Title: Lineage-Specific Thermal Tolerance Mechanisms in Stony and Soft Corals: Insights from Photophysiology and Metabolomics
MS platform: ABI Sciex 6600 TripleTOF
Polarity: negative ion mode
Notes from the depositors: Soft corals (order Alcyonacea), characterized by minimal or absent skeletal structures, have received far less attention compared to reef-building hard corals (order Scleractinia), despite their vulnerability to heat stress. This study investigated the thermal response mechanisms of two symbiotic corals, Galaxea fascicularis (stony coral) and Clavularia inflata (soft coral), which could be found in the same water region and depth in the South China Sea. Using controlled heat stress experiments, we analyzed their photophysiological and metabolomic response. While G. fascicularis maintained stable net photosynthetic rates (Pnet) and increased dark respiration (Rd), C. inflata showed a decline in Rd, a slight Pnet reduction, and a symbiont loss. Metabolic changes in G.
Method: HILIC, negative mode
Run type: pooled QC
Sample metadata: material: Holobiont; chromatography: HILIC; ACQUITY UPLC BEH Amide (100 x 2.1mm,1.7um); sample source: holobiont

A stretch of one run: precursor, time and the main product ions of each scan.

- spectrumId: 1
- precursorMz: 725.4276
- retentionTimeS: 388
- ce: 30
# mz Abund
241.0784 3
654.4020 10
681.4177 3
698.4213 30
725.4318 100
$$$$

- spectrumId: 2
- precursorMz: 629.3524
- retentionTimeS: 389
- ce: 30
# mz Abund
59.0146 2
128.0377 1
145.0595 2
210.0775 1
257.1587 1
369.2153 3
382.2020 1
408.1546 2
449.0229 2
566.2769 1
585.2962 3
585.3170 2
585.3426 13
597.2426 2
599.3243 2
599.3656 2
611.2787 2
611.3001 4
611.3203 5
611.3474 2
627.3530 1
629.3558 100
$$$$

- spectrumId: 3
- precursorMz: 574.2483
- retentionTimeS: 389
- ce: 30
# mz Abund
59.0129 2
127.0533 2
144.0724 3
198.0538 1
356.1461 6
386.1664 16
431.2239 3
484.2280 10
486.2580 2
500.2287 2
514.2512 10
530.2407 10
530.2747 3
530.2932 3
542.2173 19
542.2478 2
544.2328 18
544.2734 5
544.3035 3
556.2509 5
574.2514 100
$$$$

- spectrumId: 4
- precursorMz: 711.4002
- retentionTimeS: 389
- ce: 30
# mz Abund
141.0164 1
396.2262 2
667.3686 2
681.3700 6
681.3947 14
681.4251 4
693.3002 2
693.4074 1
711.4088 100
$$$$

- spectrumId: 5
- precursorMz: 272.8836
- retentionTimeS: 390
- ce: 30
# mz Abund
65.9992 15
78.9593 67
99.9324 9
110.9843 90
116.9290 100
167.0488 43
186.0236 32
188.9382 26
236.8665 29
241.0095 41
$$$$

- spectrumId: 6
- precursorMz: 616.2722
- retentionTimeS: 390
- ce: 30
# mz Abund
141.0128 2
457.2222 7
572.2258 3
572.2498 4
572.2762 1
584.1911 3
598.2675 2
616.2729 100
$$$$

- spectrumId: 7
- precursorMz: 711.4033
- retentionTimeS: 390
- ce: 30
# mz Abund
179.0650 1
651.3025 2
681.3772 9
681.4041 11
711.4059 100
$$$$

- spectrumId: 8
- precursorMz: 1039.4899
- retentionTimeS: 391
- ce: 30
# mz Abund
1039.4258 3
1039.4877 100
1039.5164 45
1039.8090 17
$$$$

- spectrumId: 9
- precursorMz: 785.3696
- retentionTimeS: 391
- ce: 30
# mz Abund
141.0191 3
652.3200 1
750.3176 3
750.3338 1
767.3150 6
767.3505 14
767.3830 11
785.3725 100
$$$$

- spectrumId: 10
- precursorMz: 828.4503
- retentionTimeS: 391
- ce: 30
# mz Abund
784.4013 3
828.4620 100
$$$$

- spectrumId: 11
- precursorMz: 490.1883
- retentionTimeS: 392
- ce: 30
# mz Abund
187.0827 14
416.1540 35
428.1474 4
446.1634 100
460.1856 6
490.1844 33
$$$$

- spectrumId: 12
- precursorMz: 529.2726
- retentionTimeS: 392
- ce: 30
# mz Abund
128.0312 4
180.1053 6
294.1403 4
346.0560 8
355.1737 10
397.2303 26
469.2868 2
485.2834 2
511.2667 14
512.2632 8
529.2705 100
$$$$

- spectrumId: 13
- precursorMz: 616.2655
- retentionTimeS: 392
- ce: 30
# mz Abund
457.2162 5
554.2228 9
572.2410 43
584.2135 7
598.2422 10
598.2766 10
616.2715 100
$$$$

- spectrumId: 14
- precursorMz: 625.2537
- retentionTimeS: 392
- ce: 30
# mz Abund
157.0578 2
581.2270 23
625.2590 100
$$$$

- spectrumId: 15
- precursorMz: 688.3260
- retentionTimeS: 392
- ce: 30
# mz Abund
688.3122 100
$$$$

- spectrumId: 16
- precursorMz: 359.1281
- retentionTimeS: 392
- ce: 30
# mz Abund
59.0126 100
113.0371 21
128.0368 11
130.0581 66
130.0725 66
131.0495 33
$$$$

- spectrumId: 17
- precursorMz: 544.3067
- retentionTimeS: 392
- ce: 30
# mz Abund
211.1159 4
313.1800 4
500.2908 12
514.3030 85
527.2639 9
544.3062 100
$$$$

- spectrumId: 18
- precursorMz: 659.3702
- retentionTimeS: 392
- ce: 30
# mz Abund
615.3550 35
641.2722 25
641.3237 15
659.3754 100
$$$$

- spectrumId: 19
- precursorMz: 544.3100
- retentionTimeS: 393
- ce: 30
# mz Abund
145.0992 1
229.1384 2
256.1300 2
331.1982 2
400.2534 2
471.2123 2
480.2515 2
497.2535 2
497.2749 8
500.2806 10
510.2579 3
514.3016 34
514.3346 2
526.2859 4
526.3110 1
527.2769 4
544.3068 100
$$$$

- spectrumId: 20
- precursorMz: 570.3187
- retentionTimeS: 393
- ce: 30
# mz Abund
61.9915 2
428.0871 6
526.2256 21
526.2858 41
526.3110 14
526.7779 14
570.3171 100
$$$$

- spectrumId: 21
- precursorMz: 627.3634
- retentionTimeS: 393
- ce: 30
# mz Abund
583.2388 100
$$$$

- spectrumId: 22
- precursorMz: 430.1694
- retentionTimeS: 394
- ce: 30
# mz Abund
59.0147 46
61.9882 11
97.0449 24
127.0534 22
131.0828 5
134.0460 17
141.0124 11
224.0708 36
256.1211 31
258.1136 62
266.0144 8
270.1306 16
292.1342 8
299.0925 8
340.2074 27
386.2316 38
395.1997 100
400.2212 58
400.2419 43
413.1323 19
$$$$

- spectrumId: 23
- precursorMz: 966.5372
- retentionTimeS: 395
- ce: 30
# mz Abund
913.4371 1
935.4743 2
966.5475 100
$$$$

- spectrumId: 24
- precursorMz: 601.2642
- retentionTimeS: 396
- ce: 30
# mz Abund
265.1451 15
373.1786 17
557.3023 14
583.2914 32
583.3281 7
601.2636 100
$$$$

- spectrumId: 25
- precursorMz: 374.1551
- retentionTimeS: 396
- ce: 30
# mz Abund
59.0124 21
127.0525 23
128.0406 15
197.1295 19
241.1191 100
$$$$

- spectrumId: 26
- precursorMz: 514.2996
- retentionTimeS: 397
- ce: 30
# mz Abund
514.2828 44
514.3012 100
514.3372 5
$$$$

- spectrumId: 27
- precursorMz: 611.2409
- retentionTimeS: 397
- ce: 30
# mz Abund
581.2293 5
609.2789 3
611.2325 100
$$$$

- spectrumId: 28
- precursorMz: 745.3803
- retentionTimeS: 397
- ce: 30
# mz Abund
116.9737 10
745.3724 100
$$$$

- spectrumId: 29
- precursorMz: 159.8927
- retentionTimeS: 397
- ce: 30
# mz Abund
59.0152 100
60.0152 10
99.9268 50
142.8983 20
$$$$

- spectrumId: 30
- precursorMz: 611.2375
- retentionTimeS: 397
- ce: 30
# mz Abund
265.1430 2
581.2303 7
584.3457 2
611.2414 100
$$$$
